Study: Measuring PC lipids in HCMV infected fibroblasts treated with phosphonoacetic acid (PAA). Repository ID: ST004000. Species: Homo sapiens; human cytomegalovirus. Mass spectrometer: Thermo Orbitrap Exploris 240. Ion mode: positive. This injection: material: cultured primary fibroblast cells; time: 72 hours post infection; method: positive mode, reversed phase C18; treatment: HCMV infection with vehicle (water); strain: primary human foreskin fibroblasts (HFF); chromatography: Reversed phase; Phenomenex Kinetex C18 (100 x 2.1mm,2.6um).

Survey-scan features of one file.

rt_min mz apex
4.51 330.3366 1.3e5
4.51 297.0460 9.2e4
4.51 550.2901 8.4e4
4.51 446.4202 6.8e4
4.54 299.0617 2.2e5
4.54 519.3251 9.8e4
4.54 333.3346 6.7e4
4.54 214.0897 6.7e4
4.56 402.3943 2.1e5
4.56 848.5161 9.0e4
4.57 546.3554 3.0e5
4.57 438.3788 1.4e5
4.57 570.3553 1.0e5
4.57 377.3262 9.7e4
4.57 498.2566 7.4e4
4.59 545.3408 1.1e5
4.59 548.2725 9.9e4
4.59 804.4899 8.2e4
4.59 616.1759 6.9e4
4.59 892.5416 6.8e4
4.59 936.5678 6.5e4
4.61 454.2928 3.7e5
4.61 343.2114 1.3e5
4.61 680.3124 1.1e5
4.61 394.3527 9.5e4
4.61 319.2265 7.9e4
4.61 556.3033 6.4e4
4.62 363.2894 9.3e4
4.62 654.2962 7.4e4
4.62 365.1934 6.8e4
4.62 476.3216 6.7e4
4.64 504.3084 8.2e5
4.64 518.3215 3.5e5
4.64 339.2893 2.9e5
4.64 269.0995 1.9e5
4.64 275.2580 1.4e5
4.64 476.2748 1.1e5
4.64 358.3680 8.0e4
4.64 249.1850 7.1e4
4.64 240.2320 6.7e4
4.65 491.3606 2.3e5
4.65 429.3187 2.1e5
4.65 313.1434 1.9e5
4.65 660.2473 9.8e4
4.65 335.2216 7.2e4
4.65 644.4938 6.9e4
4.67 524.2722 2.5e5
4.67 623.3165 9.2e4
4.67 386.2326 8.2e4
4.67 238.1670 8.0e4
4.67 716.4366 7.3e4
4.67 386.3628 7.0e4
4.69 544.3374 3.9e5
4.69 583.3241 1.5e5
4.69 572.3709 1.4e5
4.69 269.1384 8.1e4
4.69 399.2507 7.0e4
4.69 289.2096 6.2e4
4.70 907.2606 7.7e4
4.70 226.1995 7.5e4
4.70 532.3032 6.7e4
4.70 445.1741 6.2e4
4.72 417.1427 2.0e5
4.72 601.3344 1.0e5
4.72 544.1376 6.3e4
4.73 494.2270 6.4e4
4.75 552.3059 1.6e5
4.75 372.2169 9.2e4
4.75 389.3051 6.5e4
4.77 600.4677 9.4e4
4.77 303.2319 9.3e4
4.77 356.0698 7.7e4
4.78 530.3238 6.3e5
4.78 550.3502 1.2e5
4.78 574.2877 9.9e4
4.78 363.3105 6.3e4
4.80 269.2475 3.3e5
4.80 385.2926 2.0e5
4.80 237.2213 1.5e5
4.80 425.2145 1.4e5
4.80 508.3030 1.4e5
4.80 490.3373 1.2e5
4.80 548.2958 1.1e5
4.81 526.3137 2.7e5
4.81 372.2896 2.2e5
4.81 600.2354 1.5e5
4.81 658.5098 9.3e4
4.81 288.9219 8.2e4
4.83 355.2818 7.4e5
4.83 462.3063 1.2e5
4.83 350.3263 1.1e5
4.83 492.3060 8.1e4
4.83 434.4205 6.5e4
4.85 506.3241 1.7e5
4.85 556.4415 8.8e4
4.85 908.5515 8.3e4
4.85 324.2896 6.3e4
4.86 438.2978 4.4e5
4.86 510.3553 2.3e5
4.86 280.2633 2.3e5
4.86 403.2326 1.8e5
4.86 504.3531 1.7e5
4.86 548.3707 1.6e5
4.86 527.4344 9.0e4
4.86 372.1011 8.3e4
4.86 333.2998 8.0e4
4.86 424.3633 7.1e4
4.86 279.0932 6.4e4
4.88 356.2853 1.8e5
4.88 329.1595 7.5e4
4.88 371.2562 7.2e4
4.88 514.3505 7.1e4
4.88 348.2897 6.8e4
4.89 237.0792 3.1e5
4.89 360.1508 1.2e5
4.89 221.1172 1.0e5
4.89 282.2791 6.0e4
4.91 311.0980 5.2e5
4.91 570.4571 1.6e5
4.91 556.3970 1.6e5
4.91 577.4208 1.1e5
4.91 706.2441 9.4e4
4.91 440.3137 8.7e4
4.91 996.6050 8.5e4
4.91 511.3587 8.4e4
4.91 952.5780 7.3e4
4.91 313.0949 7.3e4
4.93 468.3892 1.4e5
4.93 312.0976 1.0e5
4.93 255.2319 9.2e4
4.93 534.3702 7.4e4
4.93 483.4081 6.7e4
4.94 482.3604 7.8e5
4.94 464.3134 1.8e5
4.96 526.4309 1.7e5
4.96 864.5258 1.0e5
4.96 390.3132 1.0e5
4.96 612.1824 6.3e4
4.98 367.3359 2.0e5
4.98 575.3761 1.1e5
4.98 645.4657 1.0e5
4.98 300.2897 9.5e4
4.98 556.3399 9.3e4
4.98 820.4990 8.9e4
4.98 287.2366 6.1e4
4.99 411.3081 3.7e5
4.99 385.3463 3.7e5
4.99 355.0698 2.3e5
4.99 483.3638 2.2e5
4.99 480.3447 1.4e5
4.99 614.4835 1.3e5
4.99 672.5255 8.2e4
4.99 376.3420 6.7e4
4.99 406.3678 6.3e4
5.01 576.4173 3.2e5
5.01 305.2475 1.9e5
5.01 654.4338 1.2e5
5.01 554.1757 1.0e5
5.01 663.5224 9.3e4
5.01 536.3712 9.3e4
5.01 346.2741 9.1e4
5.01 389.3263 9.1e4
5.01 776.4732 8.4e4
5.01 329.2475 7.6e4
5.01 259.2418 6.4e4
5.01 418.3892 6.4e4
5.01 465.3171 6.2e4
5.01 492.3237 6.2e4
5.02 381.2975 4.7e5
5.02 371.1013 2.7e5
5.02 315.1378 1.5e5
5.02 623.4522 1.1e5
5.02 357.0668 7.2e4
5.02 571.4604 6.0e4
5.04 532.3395 7.0e5
5.04 278.2454 4.9e5
5.04 554.3216 2.0e5
5.04 501.3396 1.5e5
5.04 907.2591 1.0e5
5.04 579.4261 1.0e5
5.04 601.4394 9.4e4
5.04 548.3865 9.4e4
5.04 289.2737 8.6e4
5.04 688.4283 6.5e4
5.04 530.4411 6.5e4
5.04 700.2532 6.5e4
5.04 373.0982 6.4e4
5.04 311.2555 5.9e4
5.06 562.4017 2.3e5
5.06 482.4050 1.8e5
5.06 654.3321 1.3e5
5.06 475.2970 1.0e5
5.06 560.8711 8.2e4
5.07 508.3759 6.7e5
5.07 574.3868 1.5e5
5.07 694.4652 1.3e5
5.07 535.3997 1.2e5
5.07 420.3317 1.1e5
5.07 326.3780 8.7e4
5.07 484.3661 6.8e4
5.07 356.3523 6.4e4
5.09 399.3083 2.7e5
5.09 251.0468 1.7e5
5.09 576.3030 1.3e5
5.09 540.4468 1.3e5
5.09 738.4258 1.3e5
5.09 637.3059 1.2e5
5.09 506.3605 9.3e4
5.09 374.3629 8.9e4
5.09 447.3468 8.8e4
5.09 345.2999 7.0e4
5.10 326.3053 4.4e5
5.10 434.3392 9.7e4
5.10 369.2984 8.3e4
5.12 496.4206 1.8e5
5.12 662.2627 1.4e5
5.12 377.3258 7.2e4
5.12 394.3527 7.1e4
5.12 220.1777 6.1e4
5.14 508.3397 3.7e5
5.14 256.0460 1.8e5
5.14 336.3261 1.2e5
5.14 898.3959 7.2e4
5.14 668.4496 7.1e4
5.15 504.3058 5.6e5
5.15 526.2879 3.5e5
5.15 337.2714 1.5e5
5.15 268.2635 1.5e5
5.15 354.3366 1.4e5
5.15 687.2016 9.4e4
5.15 682.3276 7.7e4
5.17 313.2737 3.1e5
5.17 546.3531 2.9e5
5.17 331.2843 2.7e5
5.17 487.3603 1.4e5
5.17 423.3261 1.1e5
5.17 686.5413 1.1e5
5.17 527.3553 1.0e5
5.17 343.3683 9.7e4
5.17 798.2376 8.8e4
5.17 369.2399 8.6e4
5.17 248.0254 7.8e4
5.17 385.4154 6.3e4
5.18 303.2253 1.3e5
5.18 226.2166 1.3e5
5.18 444.4241 7.4e4
5.18 321.3153 6.8e4
5.20 356.0696 7.3e4
5.22 304.2610 5.0e5
5.22 537.5350 1.6e5
5.22 383.3997 1.4e5
5.22 509.3433 1.1e5
5.22 680.4493 9.4e4
5.22 628.4991 9.3e4
5.22 682.4649 9.1e4
5.23 265.2525 2.5e5
5.23 367.3764 8.7e4
5.23 422.3027 6.3e4
5.25 445.1199 1.2e5
5.25 279.0933 6.7e4
5.25 429.0887 6.3e4
5.26 550.3866 5.6e5
5.26 219.1743 2.8e5
5.26 534.3550 1.6e5
5.26 584.4724 1.2e5
5.26 565.5665 7.8e4
5.26 428.3845 7.0e4
5.28 492.1661 8.7e4
5.28 642.5149 7.6e4
5.30 379.2819 2.0e5
5.30 325.2713 1.1e5
5.30 554.4625 9.7e4
5.30 343.1692 9.0e4
5.30 566.8881 7.2e4
5.31 362.9263 1.6e5
5.31 788.6113 9.0e4
5.31 226.1994 6.9e4
5.33 408.3683 6.5e5
5.33 690.4707 1.4e5
5.33 511.5194 1.4e5
5.33 850.5100 9.5e4
5.33 335.2215 9.2e4
5.33 510.4362 7.1e4
5.33 762.2184 6.9e4
5.34 429.2975 5.8e5
5.34 464.4306 5.8e5
5.34 478.4462 3.8e5
5.34 803.6007 1.2e5
5.34 295.1902 8.7e4
5.34 385.4153 7.3e4
5.34 433.3678 6.8e4
5.36 696.4811 4.1e5
5.36 466.3289 2.1e5
5.36 452.3944 1.4e5
5.36 279.2487 1.2e5
5.36 681.4936 1.1e5
5.36 708.4808 1.1e5
5.36 372.1009 8.0e4
5.36 668.5224 6.1e4
5.38 539.5508 1.5e5
5.38 659.4814 1.2e5
5.38 790.5591 8.4e4
5.39 383.3133 3.9e5
5.39 628.1945 2.1e5
5.39 491.4569 1.3e5
5.39 664.4549 1.2e5
5.39 269.2474 1.0e5
5.39 592.5771 6.2e4
5.41 628.8587 7.9e4
5.41 489.3129 7.0e4
5.42 369.2974 2.4e5
5.42 615.4551 1.2e5
5.42 447.3465 1.0e5
5.42 240.2322 8.8e4
5.42 359.3157 8.8e4
5.42 367.2821 8.5e4
5.42 484.3500 7.5e4
5.44 722.4965 3.8e5
5.44 417.3573 3.4e5
5.44 518.4776 1.7e5
5.44 434.3838 1.5e5
5.44 504.4619 1.4e5
5.44 490.4462 1.3e5
5.44 630.1917 1.0e5
5.44 389.2688 8.5e4
5.44 367.3764 7.4e4
5.44 606.4696 7.4e4
5.44 635.4886 6.1e4
5.46 388.1822 3.7e5
5.46 476.4306 2.0e5
5.46 510.3916 1.9e5
5.46 313.0950 1.4e5
5.46 593.9440 1.1e5
5.46 637.4680 1.0e5
5.46 907.2597 7.4e4
5.47 312.0975 2.5e5
5.47 270.2792 2.1e5
5.47 571.4289 1.3e5
5.47 560.8710 1.2e5
5.47 313.1433 9.0e4
5.47 472.4551 9.0e4
5.49 1138.7544 4.4e5
5.49 492.8837 1.2e5
5.50 384.3472 4.8e5
5.50 485.4676 3.8e5
5.50 238.0787 1.2e5
5.52 434.1694 8.2e5
5.52 443.4207 2.8e5
5.52 337.2714 2.5e5
5.52 385.1172 2.4e5
5.52 355.2609 1.7e5
5.52 310.3103 1.5e5
5.52 508.3757 1.5e5
5.52 326.3780 7.7e4
5.52 239.0760 6.3e4
5.54 430.9135 2.5e5
5.54 334.3315 2.5e5
5.54 483.3467 1.9e5
5.54 230.2114 1.3e5
5.54 549.4153 1.2e5
5.54 590.4324 1.1e5
5.54 407.3323 9.9e4
5.54 446.8877 7.4e4
5.55 471.4519 3.1e5
5.57 306.2767 6.1e5
5.57 878.5771 2.5e5
5.57 750.5580 1.4e5
5.59 662.5003 1.7e5
5.60 406.3292 3.1e5
5.60 310.2311 2.4e5
5.60 340.3482 1.3e5
5.62 360.3473 5.3e5
5.62 283.2630 5.0e5
5.62 692.4860 4.1e5
5.62 311.2941 1.9e5
5.63 376.3421 4.8e5
5.63 425.4462 3.3e5
5.68 696.5535 4.4e5
5.68 493.4235 3.8e5
5.68 718.5023 3.3e5
5.68 228.2323 2.2e5
5.70 453.3665 4.0e5
5.71 532.4356 4.1e5
5.71 702.2131 3.6e5
5.71 592.4566 3.4e5
5.71 518.3831 2.3e5
5.73 825.6761 3.9e5
5.75 722.5314 2.3e5
5.76 259.1903 2.5e5
5.78 401.3416 7.6e5
5.78 202.1802 3.4e5
5.79 436.3419 8.2e5
5.79 430.9136 3.2e5
5.81 883.7192 3.2e5
5.83 748.5489 6.6e5
5.83 906.5727 4.3e5
5.86 578.4412 6.6e5
5.86 481.3982 5.0e5
5.89 225.1962 5.6e5
5.89 821.5215 5.0e5
